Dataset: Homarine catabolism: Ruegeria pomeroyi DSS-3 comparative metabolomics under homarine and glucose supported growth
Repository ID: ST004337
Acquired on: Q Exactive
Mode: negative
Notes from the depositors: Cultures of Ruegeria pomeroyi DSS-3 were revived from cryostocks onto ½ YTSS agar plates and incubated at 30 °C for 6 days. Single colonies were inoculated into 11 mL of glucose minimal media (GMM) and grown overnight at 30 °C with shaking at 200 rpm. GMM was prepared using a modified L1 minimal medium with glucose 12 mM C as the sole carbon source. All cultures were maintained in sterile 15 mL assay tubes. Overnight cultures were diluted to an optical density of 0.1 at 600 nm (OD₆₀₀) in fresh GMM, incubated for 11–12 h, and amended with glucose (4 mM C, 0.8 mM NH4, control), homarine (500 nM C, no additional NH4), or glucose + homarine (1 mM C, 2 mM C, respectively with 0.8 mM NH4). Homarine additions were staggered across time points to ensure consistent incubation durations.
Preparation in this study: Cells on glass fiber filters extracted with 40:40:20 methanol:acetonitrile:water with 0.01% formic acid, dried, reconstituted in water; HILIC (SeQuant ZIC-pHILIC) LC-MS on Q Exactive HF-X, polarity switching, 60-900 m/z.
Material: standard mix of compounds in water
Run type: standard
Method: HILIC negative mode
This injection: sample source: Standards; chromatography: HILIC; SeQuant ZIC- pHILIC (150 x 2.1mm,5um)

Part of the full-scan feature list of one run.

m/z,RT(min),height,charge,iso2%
216.0885,12.89,3.8e4,-,-
215.0095,12.89,3.5e4,-,-
370.8688,12.90,5.2e4,-,-
300.9041,12.92,4.5e4,-,-
87.0188,12.94,4.6e4,-,-
195.9053,12.94,4.6e4,-,-
61.0046,12.95,4.6e4,-,-
116.0342,12.95,3.6e4,-,-
146.0238,12.98,4.9e4,-,-
80.9639,13.00,3.8e5,-,-
61.0012,13.00,1.9e5,-,-
129.0295,13.00,4.6e4,-,-
204.9127,13.00,4.2e4,-,-
293.8912,13.00,4.1e4,-,-
156.9541,13.00,3.2e4,-,-
144.9745,13.02,5.6e4,-,-
89.0133,13.03,5.0e4,-,-
228.0695,13.03,4.1e4,-,-
69.0082,13.05,7.0e4,-,-
67.0289,13.05,5.5e4,-,-
113.0345,13.05,5.4e4,-,-
210.9134,13.07,3.9e4,-,-
84.0191,13.08,4.5e4,-,-
165.0774,13.08,3.8e4,-,-
178.0615,13.08,3.7e4,-,-
122.0348,13.10,1.6e5,-,-
144.0557,13.10,1.0e5,-,-
110.0236,13.10,4.5e4,-,-
95.0239,13.12,1.4e5,-,-
172.0621,13.12,9.6e4,-,-
72.0079,13.12,6.1e4,-,-
174.0666,13.12,5.1e4,-,-
201.0775,13.12,4.8e4,-,-
246.9300,13.12,3.6e4,-,-
210.0780,13.12,3.2e4,-,-
80.0106,13.15,8.0e4,-,-
252.9306,13.15,3.0e4,-,-
213.0736,13.16,1.3e5,-,-
188.9388,13.16,9.3e4,-,-
123.8994,13.16,3.2e4,-,-
